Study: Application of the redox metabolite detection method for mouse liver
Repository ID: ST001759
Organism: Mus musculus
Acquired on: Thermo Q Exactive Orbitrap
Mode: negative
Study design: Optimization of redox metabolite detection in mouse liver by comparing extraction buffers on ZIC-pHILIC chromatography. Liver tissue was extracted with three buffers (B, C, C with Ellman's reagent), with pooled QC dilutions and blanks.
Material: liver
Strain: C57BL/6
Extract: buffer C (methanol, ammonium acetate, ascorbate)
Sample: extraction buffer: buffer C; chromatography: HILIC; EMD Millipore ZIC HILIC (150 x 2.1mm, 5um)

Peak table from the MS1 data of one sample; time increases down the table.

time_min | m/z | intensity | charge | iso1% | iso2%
7.75 | 163.031 | 3.9e4 | - | - | -
7.75 | 141.067 | 3.7e4 | - | - | -
7.75 | 149.010 | 3.0e4 | - | - | -
7.75 | 205.083 | 2.8e4 | - | - | -
7.75 | 363.020 | 2.5e4 | - | - | -
7.75 | 126.020 | 2.4e4 | - | - | -
7.75 | 249.991 | 2.2e4 | - | - | -
7.75 | 374.059 | 2.2e4 | - | - | -
7.75 | 186.115 | 2.1e4 | - | - | -
7.77 | 362.987 | 4.1e4 | - | - | -
7.77 | 159.078 | 3.9e4 | - | - | -
7.80 | 247.994 | 6.0e4 | - | - | -
7.80 | 169.025 | 4.0e4 | - | - | -
7.80 | 125.900 | 3.5e4 | - | - | -
7.80 | 125.097 | 2.4e4 | - | - | -
7.80 | 350.043 | 2.4e4 | - | - | -
7.80 | 164.562 | 2.4e4 | - | - | -
7.80 | 246.962 | 2.2e4 | - | - | -
7.80 | 233.191 | 2.2e4 | - | - | -
7.80 | 361.991 | 2.1e4 | - | - | -
7.82 | 377.034 | 3.1e4 | - | - | -
7.82 | 353.036 | 1.4e5 | 1 | 15 | -
7.82 | 96.977 | 1.0e5 | - | - | -
7.82 | 168.018 | 9.1e4 | - | - | -
7.82 | 266.999 | 5.4e4 | - | - | -
7.82 | 154.999 | 4.3e4 | - | - | -
7.82 | 222.981 | 4.3e4 | - | - | -
7.82 | 224.083 | 4.3e4 | - | - | -
7.82 | 163.017 | 4.1e4 | - | - | -
7.82 | 167.028 | 3.9e4 | - | - | -
7.82 | 373.063 | 3.6e4 | - | - | -
7.84 | 330.131 | 8.2e4 | - | - | -
7.84 | 288.145 | 5.5e4 | - | - | -
7.85 | 349.039 | 1.7e5 | - | - | -
7.85 | 369.099 | 1.0e5 | - | - | -
7.85 | 336.054 | 6.3e4 | - | - | -
7.85 | 357.032 | 6.3e4 | - | - | -
7.85 | 351.074 | 4.1e4 | - | - | -
7.85 | 226.977 | 3.5e4 | - | - | -
7.85 | 348.087 | 3.2e4 | - | - | -
7.85 | 229.000 | 2.3e4 | - | - | -
7.85 | 406.998 | 2.2e4 | - | - | -
7.85 | 182.010 | 2.1e4 | - | - | -
7.87 | 359.049 | 1.3e5 | - | - | -
7.87 | 224.980 | 8.9e4 | - | - | -
7.87 | 124.015 | 2.7e4 | - | - | -
7.87 | 160.962 | 2.2e4 | - | - | -
7.87 | 369.012 | 2.1e4 | - | - | -
7.90 | 334.047 | 1.2e5 | - | - | -
7.90 | 104.007 | 7.1e4 | - | - | -
7.90 | 365.054 | 4.6e4 | - | - | -
7.90 | 241.094 | 3.0e4 | - | - | -
7.90 | 166.023 | 3.0e4 | - | - | -
7.90 | 153.092 | 2.7e4 | - | - | -
7.90 | 201.113 | 2.3e4 | - | - | -
7.90 | 141.056 | 2.2e4 | - | - | -
7.92 | 248.700 | 4.8e4 | - | - | -
7.92 | 336.062 | 1.3e5 | - | - | -
7.92 | 303.058 | 7.1e4 | - | - | -
7.92 | 329.073 | 6.7e4 | - | - | -
7.92 | 363.038 | 5.9e4 | - | - | -
7.92 | 136.863 | 5.9e4 | - | - | -
7.92 | 201.052 | 3.7e4 | - | - | -
7.92 | 141.017 | 3.5e4 | - | - | -
7.92 | 324.130 | 3.4e4 | - | - | -
7.92 | 382.551 | 3.3e4 | - | - | -
7.92 | 325.041 | 2.7e4 | - | - | -
7.94 | 305.081 | 1.3e5 | - | - | -
7.95 | 220.983 | 1.3e5 | - | - | -
7.95 | 306.052 | 1.0e5 | - | - | -
7.95 | 234.697 | 5.7e4 | - | - | -
7.95 | 315.023 | 5.5e4 | - | - | -
7.95 | 187.022 | 4.3e4 | - | - | -
7.95 | 377.059 | 3.5e4 | - | - | -
7.95 | 149.010 | 3.2e4 | - | - | -
7.95 | 160.098 | 2.7e4 | - | - | -
7.95 | 126.020 | 2.5e4 | - | - | -
7.97 | 222.098 | 1.8e5 | 1 | 11 | -
7.97 | 351.055 | 1.4e5 | 1 | 14 | -
7.97 | 308.067 | 1.4e5 | - | - | -
7.97 | 196.075 | 1.1e5 | - | - | -
7.97 | 146.082 | 1.0e5 | - | - | -
7.97 | 269.014 | 7.9e4 | - | - | -
7.97 | 338.078 | 6.6e4 | - | - | -
7.97 | 344.036 | 5.8e4 | 2 | 37 | -
7.97 | 173.082 | 4.7e4 | - | - | -
7.97 | 830.103 | 3.7e4 | - | - | -
7.97 | 211.001 | 3.6e4 | - | - | -
7.97 | 198.072 | 3.0e4 | - | - | -
7.97 | 358.072 | 2.5e4 | - | - | -
7.97 | 343.052 | 2.5e4 | - | - | -
7.97 | 72.993 | 2.1e4 | - | - | -
7.99 | 381.543 | 4.3e4 | - | - | -
7.99 | 268.018 | 2.1e4 | - | - | -
8.00 | 107.050 | 3.6e4 | - | - | -
8.00 | 385.110 | 3.4e4 | - | - | -
8.00 | 414.541 | 2.9e4 | - | - | -
8.00 | 315.525 | 2.1e4 | - | - | -
8.02 | 278.057 | 1.4e5 | - | - | -
8.02 | 357.068 | 1.1e5 | - | - | -
